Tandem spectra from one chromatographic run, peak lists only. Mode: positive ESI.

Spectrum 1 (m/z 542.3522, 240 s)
Ion m/z,abundance %
80.053,5.8
87.044,8.3
89.058,52.4
102.064,7.8
113.039,3.3
117.089,8.0
124.078,8.3
131.068,4.0
133.085,50.0
144.074,7.2
155.097,7.9
166.091,4.1
168.106,9.6
177.112,23.5
186.118,3.8
199.130,100.0
200.133,12.3
221.138,11.1
243.152,10.0
244.153,3.1
254.145,2.8
265.164,13.4
272.828,3.6
283.174,2.8
297.160,3.6
317.708,3.3
331.214,10.5
421.260,3.1
437.235,2.9
451.214,3.4
469.273,3.4
469.761,3.0
507.322,10.6
508.324,4.9
525.278,2.8
542.353,25.8

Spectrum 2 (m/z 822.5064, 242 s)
Ion m/z,abundance %
89.057,9.6
117.087,1.9
125.092,1.4
133.085,6.0
177.115,1.4
197.119,3.1
215.127,55.1
216.132,6.9
217.135,1.3
219.118,1.4
221.139,1.2
241.139,3.5
259.155,8.6
260.161,1.3
282.237,1.1
285.168,1.8
303.180,8.3
304.185,2.2
305.881,1.1
347.205,7.4
348.214,1.5
392.248,1.5
461.279,1.6
606.224,1.3
639.278,1.2
723.464,1.5
787.470,3.2
788.466,1.2
791.359,1.2
796.737,1.2
805.470,4.8
806.464,1.4
807.499,1.9
818.481,1.2
819.360,1.6
822.509,100.0

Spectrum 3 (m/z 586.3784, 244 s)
Ion m/z,abundance %
80.053,2.7
89.058,18.5
102.066,3.3
113.060,2.8
117.088,3.3
124.079,6.7
133.085,23.4
146.092,4.5
155.099,5.6
168.109,2.4
177.111,12.5
188.105,2.3
199.132,100.0
200.134,9.0
219.121,2.2
221.137,7.1
232.127,2.8
243.149,3.0
287.186,2.5
331.206,4.8
353.214,2.1
375.229,2.1
551.347,17.7
552.338,6.5
586.380,57.1

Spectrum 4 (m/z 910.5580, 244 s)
Ion m/z,abundance %
89.057,18.0
125.096,5.6
131.079,6.2
133.084,17.2
159.118,6.5
161.095,4.8
175.098,6.1
177.115,11.7
195.119,7.5
199.155,5.1
204.914,5.6
209.132,5.9
215.128,100.0
241.138,8.5
259.159,7.5
269.190,5.1
305.186,5.1
315.173,5.4
333.173,5.8
347.203,6.3
391.226,9.0
449.245,7.2
480.944,6.1
503.244,4.9
507.164,6.6
531.182,5.1
569.333,4.9
585.173,5.9
708.896,5.5
711.005,6.9
793.486,7.2
835.588,6.8
854.858,4.9
893.590,5.6
908.429,5.1
910.556,67.7

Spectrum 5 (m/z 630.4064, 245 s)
Ion m/z,abundance %
87.041,5.2
89.058,13.7
117.090,6.2
133.082,19.1
137.094,6.6
155.099,2.8
164.112,3.4
177.109,10.0
199.133,100.0
200.136,13.6
201.140,2.6
210.115,2.6
261.096,3.0
265.165,4.0
273.164,2.8
285.018,2.6
285.167,3.0
287.684,3.5
295.692,4.8
309.120,2.9
316.844,3.5
322.226,4.2
329.879,3.3
372.226,3.3
451.202,2.5
479.240,3.0
569.164,2.6
593.352,2.6
595.370,23.3
596.369,4.7
608.309,2.5
626.032,2.8
627.276,2.6
627.344,4.3
627.419,5.1
630.406,61.5

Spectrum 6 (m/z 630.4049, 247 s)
Ion m/z,abundance %
80.053,3.1
87.043,3.8
89.058,15.1
117.091,3.1
133.084,23.9
146.092,2.5
177.111,7.4
199.132,100.0
200.135,11.4
201.136,5.2
221.134,2.3
229.142,5.3
273.175,2.4
287.176,2.3
295.686,2.2
305.869,2.0
595.374,8.2
596.370,2.9
628.384,2.4
630.407,54.2

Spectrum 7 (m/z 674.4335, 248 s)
Ion m/z,abundance %
89.060,6.3
103.069,3.7
111.065,2.6
117.093,4.3
129.067,3.5
133.084,18.5
137.096,3.3
169.056,2.7
173.133,2.7
177.111,2.7
199.133,100.0
200.135,12.8
213.135,3.8
213.160,3.7
229.143,2.8
276.152,2.5
285.140,2.3
306.163,2.7
333.110,2.6
365.244,3.5
370.320,2.6
477.278,4.2
510.790,2.5
535.210,3.2
549.322,2.7
552.278,2.7
595.239,4.6
595.371,3.1
596.383,2.5
600.708,2.5
615.314,2.8
621.881,2.5
637.379,2.3
639.384,3.6
672.424,6.1
674.435,54.9

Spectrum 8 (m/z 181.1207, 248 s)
Ion m/z,abundance %
95.088,3.2
97.063,2.6
123.081,3.8
135.115,10.2
139.074,6.5
142.970,2.4
145.031,3.6
155.150,3.9
163.111,17.4
181.121,100.0

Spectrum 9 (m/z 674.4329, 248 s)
Ion m/z,abundance %
89.059,21.1
90.065,3.9
133.083,8.8
135.119,2.4
175.099,3.0
177.110,7.2
199.132,100.0
200.138,12.4
203.124,2.4
229.140,4.7
230.142,3.0
243.148,4.2
267.157,3.1
279.838,2.8
287.178,3.7
301.182,2.4
332.087,2.8
355.155,2.2
366.223,2.2
375.242,4.9
405.192,2.2
419.248,2.5
477.240,4.3
481.284,2.3
591.360,3.0
595.244,4.6
639.386,7.6
640.404,2.5
645.866,2.3
657.404,3.0
664.266,2.4
671.435,5.6
672.274,2.9
672.378,2.4
672.427,5.0
674.436,71.9

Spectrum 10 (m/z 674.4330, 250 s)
Ion m/z,abundance %
80.053,2.0
87.045,5.1
89.058,3.7
133.089,7.3
166.092,2.5
177.109,7.0
178.116,2.5
196.133,2.6
199.132,100.0
200.136,12.6
201.140,2.2
221.135,2.6
229.143,3.3
243.151,2.8
285.163,2.5
331.212,2.2
595.237,2.6
639.395,7.9
640.391,3.0
671.328,2.4
672.405,3.5
674.434,60.2

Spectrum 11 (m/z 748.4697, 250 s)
Ion m/z,abundance %
89.058,20.2
129.060,4.5
133.085,25.3
139.110,8.3
143.073,3.6
170.114,3.9
184.991,3.6
185.118,6.3
199.125,4.7
203.134,4.0
211.131,4.0
229.143,100.0
230.147,13.5
255.153,7.5
273.163,6.5
274.169,4.1
277.214,4.5
299.188,3.5
317.194,11.9
325.182,5.7
361.220,4.7
371.173,5.6
405.245,3.6
485.278,4.9
581.350,4.0
647.426,4.4
651.404,3.6
654.718,3.5
659.253,3.5
669.409,5.0
670.423,4.6
694.326,3.7
702.452,4.2
702.997,3.7
732.454,3.5
748.471,54.8

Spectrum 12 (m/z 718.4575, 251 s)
Ion m/z,abundance %
87.042,2.5
89.059,9.7
90.061,3.1
109.098,2.7
117.087,2.4
118.092,2.2
133.085,7.7
146.097,2.1
155.104,2.7
162.992,2.3
175.093,2.6
177.110,6.9
199.132,100.0
200.138,9.6
244.156,2.2
285.164,5.0
287.180,2.4
327.197,2.3
331.212,4.2
507.252,2.6
635.307,2.8
676.907,2.0
679.424,2.2
683.428,5.0
684.414,2.4
694.460,2.1
715.283,2.2
715.450,3.0
716.447,7.7
716.941,3.5
718.458,70.5

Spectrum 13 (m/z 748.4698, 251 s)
Ion m/z,abundance %
89.059,28.7
102.064,7.6
126.058,7.3
131.071,12.4
133.085,30.4
157.110,7.6
177.108,13.8
184.106,8.0
185.112,11.3
191.089,7.1
229.142,100.0
230.145,14.0
271.249,11.1
273.172,17.6
274.174,8.2
289.188,7.6
317.192,20.2
321.245,7.8
329.699,8.0
343.216,7.8
351.212,8.4
361.723,8.7
425.227,7.8
529.286,8.9
551.294,7.6
559.226,10.0
571.262,8.4
604.427,9.6
636.910,8.0
664.450,19.3
669.329,8.7
669.405,8.2
714.441,7.3
731.447,17.1
744.702,9.8
748.473,98.7

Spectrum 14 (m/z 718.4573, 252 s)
Ion m/z,abundance %
89.059,17.3
102.066,2.4
124.075,3.0
133.087,15.2
160.112,2.2
175.095,2.6
177.112,3.9
196.132,4.1
199.092,2.2
199.132,100.0
200.137,11.6
203.105,2.4
221.138,2.1
241.145,2.5
243.156,2.6
266.155,2.5
267.156,2.4
285.168,2.2
287.181,2.6
298.166,3.4
335.286,2.1
353.218,2.2
543.685,2.4
586.728,2.7
617.285,2.5
637.005,2.1
657.273,2.4
682.400,2.6
683.442,4.9
684.420,2.4
708.709,2.4
711.718,2.2
711.934,2.3
715.369,2.5
716.443,11.2
718.460,60.6

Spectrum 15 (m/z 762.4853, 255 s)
Ion m/z,abundance %
87.042,7.1
88.047,3.4
89.059,6.7
133.086,3.8
134.090,3.3
152.101,3.7
153.130,3.8
171.121,6.0
175.095,5.9
177.111,21.3
189.042,3.3
197.122,3.6
199.133,100.0
200.134,16.3
208.035,3.6
214.079,3.3
221.053,3.3
233.129,3.3
239.152,3.3
279.174,3.8
281.124,3.7
298.139,4.0
307.196,3.6
393.272,3.5
413.709,3.2
417.190,3.6
453.158,3.8
525.219,4.0
564.262,3.5
666.388,4.0
685.410,3.8
727.455,6.9
729.379,3.7
750.760,3.4
760.479,3.9
762.488,74.1

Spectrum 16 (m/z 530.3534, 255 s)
Ion m/z,abundance %
89.058,4.1
133.085,10.9
143.106,100.0
144.109,13.4
177.108,5.4
275.181,3.4
513.323,28.8
514.335,7.5
515.333,4.2
530.355,52.9

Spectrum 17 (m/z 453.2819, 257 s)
Ion m/z,abundance %
85.060,2.9
128.081,4.4
129.058,2.6
133.085,3.8
135.082,2.6
141.071,3.3
164.045,2.4
173.079,2.1
173.099,2.1
175.108,2.2
192.044,2.1
193.124,6.0
194.125,2.1
196.136,1.9
198.778,2.0
199.131,2.1
215.104,2.6
220.102,2.2
245.143,2.1
273.089,1.9
280.160,2.5
335.156,3.1
339.165,2.8
351.251,5.7
373.185,3.9
375.246,5.1
377.096,2.0
405.290,2.5
408.224,2.4
412.270,1.9
420.228,2.0
437.257,2.4
451.277,7.6
451.350,2.5
451.731,2.0
453.281,100.0

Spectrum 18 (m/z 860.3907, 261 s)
Ion m/z,abundance %
89.057,9.2
133.080,9.6
142.089,6.9
157.103,8.9
177.110,20.0
193.047,12.2
194.045,7.4
237.078,11.3
257.100,6.4
281.102,22.2
318.141,7.1
325.124,9.2
333.248,7.1
341.063,6.9
386.093,7.3
403.099,18.4
413.434,8.0
415.217,7.8
429.086,13.8
429.118,32.1
430.126,7.3
473.143,100.0
474.153,41.1
517.166,23.2
561.188,7.3
605.211,16.0
611.674,6.9
693.263,6.7
693.423,6.6
743.280,6.9
781.709,6.9
825.312,7.8
825.357,11.5
843.381,16.0
858.463,7.1
860.390,86.9

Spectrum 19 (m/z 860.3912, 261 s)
Ion m/z,abundance %
89.061,8.1
133.081,20.2
147.074,13.9
149.021,8.1
212.153,9.9
219.136,8.5
243.168,17.3
255.161,7.6
283.110,7.8
285.210,8.3
307.138,8.5
321.210,7.6
385.094,21.8
407.205,11.7
429.125,49.6
430.114,8.7
431.125,11.0
431.194,7.8
455.119,9.4
473.143,100.0
474.142,9.0
486.250,9.0
517.178,16.4
517.241,8.7
521.238,8.3
530.692,11.4
561.200,9.0
605.218,11.9
677.242,7.8
716.981,9.4
760.498,8.1
825.358,12.6
843.506,10.1
844.370,11.2
845.405,10.5
860.399,54.2

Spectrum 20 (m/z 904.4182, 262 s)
Ion m/z,abundance %
89.059,22.7
119.086,7.9
123.118,7.1
133.083,14.3
149.103,8.3
160.108,8.1
177.116,19.5
183.120,7.7
193.046,25.8
217.113,8.1
279.006,7.1
281.106,10.4
341.055,6.9
385.083,8.1
403.102,14.6
429.122,65.1
430.121,12.1
461.251,7.5
473.143,100.0
474.149,30.3
482.299,7.5
502.764,6.9
517.167,30.3
561.193,10.2
605.221,8.7
703.679,7.3
741.821,8.5
822.466,7.9
825.307,16.6
830.567,8.7
848.135,7.7
877.227,7.5
886.538,6.9
888.395,19.1
902.364,9.8
904.423,79.0

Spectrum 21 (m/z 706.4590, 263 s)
Ion m/z,abundance %
87.040,2.7
89.058,7.9
133.085,12.3
143.106,100.0
144.108,7.5
157.094,2.3
177.111,5.5
187.133,2.5
193.053,3.2
221.139,3.0
231.170,2.9
239.156,2.0
277.096,2.1
303.140,2.3
388.718,2.3
627.409,4.0
655.441,2.0
689.423,10.6
690.440,7.6
703.190,2.1
704.420,3.9
706.461,84.0

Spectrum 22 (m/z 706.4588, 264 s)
Ion m/z,abundance %
89.058,7.8
133.085,12.1
143.105,80.2
144.110,5.4
177.108,4.7
221.137,2.6
689.434,16.2
690.427,5.5
691.442,2.0
703.362,2.0
704.221,1.8
704.427,2.4
706.459,100.0

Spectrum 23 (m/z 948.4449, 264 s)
Ion m/z,abundance %
108.088,10.3
133.085,44.2
147.113,15.7
177.113,12.9
183.108,8.2
193.051,18.8
197.118,8.2
235.149,9.5
237.069,9.8
265.166,8.2
295.087,9.3
305.163,9.8
361.124,8.5
385.102,12.9
402.261,8.5
403.119,9.5
429.117,34.7
430.129,10.5
473.140,100.0
474.149,12.9
475.157,14.9
517.179,19.3
518.165,13.1
527.206,11.6
561.201,18.8
565.258,10.3
573.043,10.3
585.250,9.3
605.217,9.5
723.695,11.8
745.932,8.7
875.145,8.7
889.358,16.7
933.482,10.3
941.102,8.5
948.453,74.6

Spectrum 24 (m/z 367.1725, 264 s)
Ion m/z,abundance %
103.078,4.1
107.085,8.5
108.087,4.9
111.079,11.5
123.089,7.0
127.071,7.9
128.061,6.6
144.092,7.3
147.118,20.3
157.104,3.8
173.095,4.7
195.040,4.5
195.143,4.3
203.094,4.5
207.004,5.8
221.048,7.7
225.147,4.9
239.120,6.6
243.192,5.3
245.115,9.2
247.131,15.6
249.151,6.2
268.976,6.2
269.051,6.6
307.107,6.0
307.153,39.1
308.985,4.3
328.211,9.0
331.062,4.3
333.208,5.6
340.162,6.8
349.250,5.8
359.068,4.7
365.145,9.6
365.175,7.7
367.176,100.0

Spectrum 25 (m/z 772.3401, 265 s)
Ion m/z,abundance %
87.042,13.2
89.058,22.3
133.084,26.0
193.050,50.6
233.206,9.9
235.881,8.0
237.072,38.6
309.126,8.4
341.060,15.6
349.187,23.5
359.077,24.0
385.060,9.0
385.093,57.4
386.096,31.1
427.198,8.0
429.117,100.0
430.128,36.1
430.264,8.2
437.270,7.8
453.177,8.4
470.183,9.0
473.142,31.5
474.152,9.5
539.458,10.5
561.202,12.0
595.366,11.3
688.437,8.2
689.425,9.5
709.319,10.5
710.316,9.2
727.891,10.5
737.333,11.1
753.301,8.8
755.307,30.9
756.317,8.8
772.329,60.7

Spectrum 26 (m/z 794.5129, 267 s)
Ion m/z,abundance %
89.058,27.8
133.085,37.6
143.106,100.0
144.108,8.3
157.083,4.0
171.116,4.0
175.106,4.2
177.122,5.7
189.127,3.7
195.047,3.9
199.126,3.9
228.105,5.3
243.162,4.2
297.184,3.6
323.258,8.3
325.281,4.8
341.211,4.6
401.270,3.7
405.233,7.4
408.236,3.7
429.111,8.7
463.247,4.0
497.181,3.6
600.336,4.6
601.254,3.9
614.262,4.2
693.371,4.0
699.322,8.2
777.497,6.5
790.490,3.9
791.255,4.8
791.318,11.4
791.412,6.3
792.301,8.1
792.471,14.2
794.512,60.2

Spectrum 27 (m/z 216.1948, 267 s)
Ion m/z,abundance %
87.042,5.7
95.082,7.6
109.105,4.6
109.961,4.8
123.077,5.7
125.961,6.6
127.976,9.2
144.975,3.9
145.102,7.1
151.149,5.0
155.973,5.0
156.177,9.4
157.015,5.5
169.161,7.1
173.055,6.2
174.183,100.0
175.192,11.7
176.196,7.8
179.145,6.6
181.079,5.3
198.188,6.6
213.115,6.0
216.192,52.4

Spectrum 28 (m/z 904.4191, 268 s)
Ion m/z,abundance %
89.060,7.3
133.087,15.9
150.024,4.8
155.095,5.5
177.110,11.6
193.047,18.1
221.141,5.8
237.077,15.3
238.075,10.2
296.181,4.8
341.060,8.3
359.073,5.7
372.195,5.5
382.090,4.8
385.088,57.0
386.096,5.9
411.115,4.7
429.119,86.5
430.121,15.4
431.124,12.6
473.149,36.8
486.321,4.8
499.141,5.3
517.162,6.9
547.266,5.3
732.420,7.0
804.522,5.2
822.428,5.4
869.416,7.3
885.472,11.7
886.480,5.2
887.393,20.5
900.521,6.7
901.448,7.1
902.486,8.1
904.424,100.0

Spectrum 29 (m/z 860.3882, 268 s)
Ion m/z,abundance %
87.041,8.5
89.058,32.6
125.059,6.9
127.074,8.3
133.081,16.5
144.097,6.5
149.021,7.4
149.088,6.5
159.882,7.2
177.112,11.7
193.043,13.7
211.153,6.7
213.128,9.5
237.076,17.2
341.064,15.8
359.077,15.0
376.231,7.6
385.093,53.1
429.120,100.0
430.129,13.0
473.141,30.6
492.250,10.0
517.171,12.2
537.284,6.9
604.117,7.8
690.306,7.2
706.332,7.2
759.501,17.8
788.092,6.7
841.472,12.2
843.300,6.9
843.351,8.2
843.404,8.7
844.380,18.7
856.519,7.2
860.395,87.2

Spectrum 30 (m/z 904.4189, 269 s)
Ion m/z,abundance %
85.064,6.5
129.051,6.9
131.086,18.8
133.085,13.2
134.090,6.0
193.047,17.9
237.073,27.6
264.774,7.0
281.190,7.2
337.170,6.3
385.093,32.3
388.184,5.8
429.120,80.3
430.123,9.7
437.235,6.0
451.260,9.4
451.362,7.2
456.214,7.0
473.147,35.7
501.284,6.1
517.168,20.4
541.259,8.8
593.257,8.7
605.246,7.2
613.863,6.1
712.777,7.8
734.403,6.7
765.354,7.2
804.526,10.1
850.891,6.3
885.483,19.3
887.380,15.0
888.404,9.4
897.962,7.6
902.519,8.7
904.420,100.0

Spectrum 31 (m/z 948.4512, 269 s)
Ion m/z,abundance %
89.057,28.2
90.061,7.8
131.073,7.0
133.083,21.6
193.049,22.5
202.016,7.0
211.139,10.8
221.076,8.1
224.131,7.2
237.076,20.3
237.142,7.6
243.161,7.2
265.168,7.4
292.987,7.8
359.075,9.1
360.083,8.1
385.089,38.4
423.220,7.8
429.115,86.0
430.119,36.0
430.991,7.4
473.142,37.7
474.163,17.2
509.296,7.2
517.171,20.3
530.207,7.6
541.180,7.2
549.261,7.2
561.221,8.3
766.325,10.8
845.802,7.2
847.535,12.3
930.529,16.3
941.205,8.7
945.325,8.9
948.442,100.0

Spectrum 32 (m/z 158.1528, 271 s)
Ion m/z,abundance %
106.992,3.9
125.005,4.6
131.084,4.9
158.152,100.0

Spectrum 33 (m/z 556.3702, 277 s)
Ion m/z,abundance %
89.057,19.3
117.089,5.6
129.067,5.1
133.083,24.1
137.098,8.3
164.157,5.2
169.120,100.0
170.127,12.7
171.136,11.9
173.131,6.6
177.108,9.2
183.084,4.7
183.135,6.2
206.072,4.7
213.149,5.6
225.188,6.4
232.130,9.2
263.218,4.7
264.168,5.1
272.799,4.8
277.089,4.8
295.227,4.7
307.003,4.8
378.717,5.9
419.226,7.4
463.286,5.5
494.976,5.2
495.251,6.4
499.797,6.2
521.340,8.2
527.716,5.5
535.193,5.7
539.345,15.2
540.341,13.3
553.271,5.1
556.367,46.1

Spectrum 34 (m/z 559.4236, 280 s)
Ion m/z,abundance %
89.057,5.8
101.094,4.6
103.039,10.9
117.090,98.5
121.103,4.8
133.082,17.6
157.090,4.7
169.120,14.2
171.131,4.9
172.118,4.8
175.132,61.9
199.130,6.5
211.158,4.8
233.118,4.8
233.174,21.7
251.188,6.0
254.751,5.6
281.250,4.7
291.217,16.3
292.215,4.6
312.197,5.7
322.202,7.4
328.166,4.7
367.268,6.0
395.174,6.1
407.292,6.2
427.780,5.3
433.313,4.8
483.343,7.6
493.386,5.1
502.757,4.7
521.261,4.9
541.393,100.0
542.404,26.1
543.321,5.1
559.427,36.4

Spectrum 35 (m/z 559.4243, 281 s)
Ion m/z,abundance %
89.068,7.3
89.924,5.5
99.078,6.1
117.090,77.1
118.095,8.0
167.071,6.2
168.107,5.6
169.124,12.9
171.098,6.7
175.132,61.2
176.140,12.8
177.114,5.9
196.080,5.9
202.116,6.2
233.173,33.7
234.174,5.5
251.186,6.2
252.143,5.5
252.190,6.2
257.193,10.0
291.215,27.1
309.708,8.0
326.123,5.9
349.256,16.1
363.165,7.2
387.074,5.6
407.296,7.5
483.346,6.4
541.392,68.8
542.395,20.8
543.216,5.6
543.415,8.9
556.621,6.7
557.292,100.0
557.392,6.7
559.428,43.8

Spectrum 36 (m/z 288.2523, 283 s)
Ion m/z,abundance %
81.067,4.2
83.048,6.2
88.076,21.1
95.083,4.6
96.082,3.7
101.059,4.0
109.054,5.9
120.067,13.0
126.040,5.5
134.059,5.9
135.044,4.8
135.074,5.0
141.066,4.0
142.075,5.0
151.104,6.6
152.114,5.5
153.126,16.0
155.141,5.0
160.123,4.6
169.157,4.4
179.177,5.9
190.086,5.0
202.084,4.8
207.117,5.7
211.172,5.7
212.225,5.5
213.146,4.2
213.164,5.1
242.248,39.6
243.252,16.0
247.137,5.0
269.072,3.9
274.232,4.2
278.128,7.7
286.313,4.0
288.254,100.0

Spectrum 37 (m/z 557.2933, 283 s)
Ion m/z,abundance %
89.058,3.9
107.078,3.7
117.088,19.7
119.083,3.6
131.068,4.4
133.084,9.4
143.106,3.2
175.134,23.7
187.089,3.5
189.111,3.0
217.194,3.0
225.182,4.4
233.149,4.1
233.171,4.2
241.180,8.1
243.040,3.0
278.214,3.7
281.163,2.9
284.183,3.8
315.154,3.2
327.203,3.8
349.279,4.8
367.268,4.7
373.238,3.4
384.735,3.5
394.206,3.0
437.247,3.2
444.439,2.8
495.230,3.0
541.402,15.6
542.407,5.2
554.345,3.1
554.387,3.1
555.239,9.9
555.275,5.5
557.293,100.0

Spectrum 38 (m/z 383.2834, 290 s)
Ion m/z,abundance %
171.137,100.0
172.141,11.1
365.253,10.9

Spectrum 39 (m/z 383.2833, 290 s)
Ion m/z,abundance %
171.137,100.0
172.140,11.4
365.253,10.2
366.255,2.1

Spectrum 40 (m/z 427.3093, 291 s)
Ion m/z,abundance %
133.085,2.0
171.137,100.0
172.141,11.6
409.279,13.3
410.281,3.8

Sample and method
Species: Homo sapiens
Instrument: maXis
Study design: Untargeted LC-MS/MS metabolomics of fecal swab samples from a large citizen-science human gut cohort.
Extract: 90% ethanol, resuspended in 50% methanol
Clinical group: unhealthy (not otherwise specified)
Material: feces
Study: AmericanGut3K dataset
Accession: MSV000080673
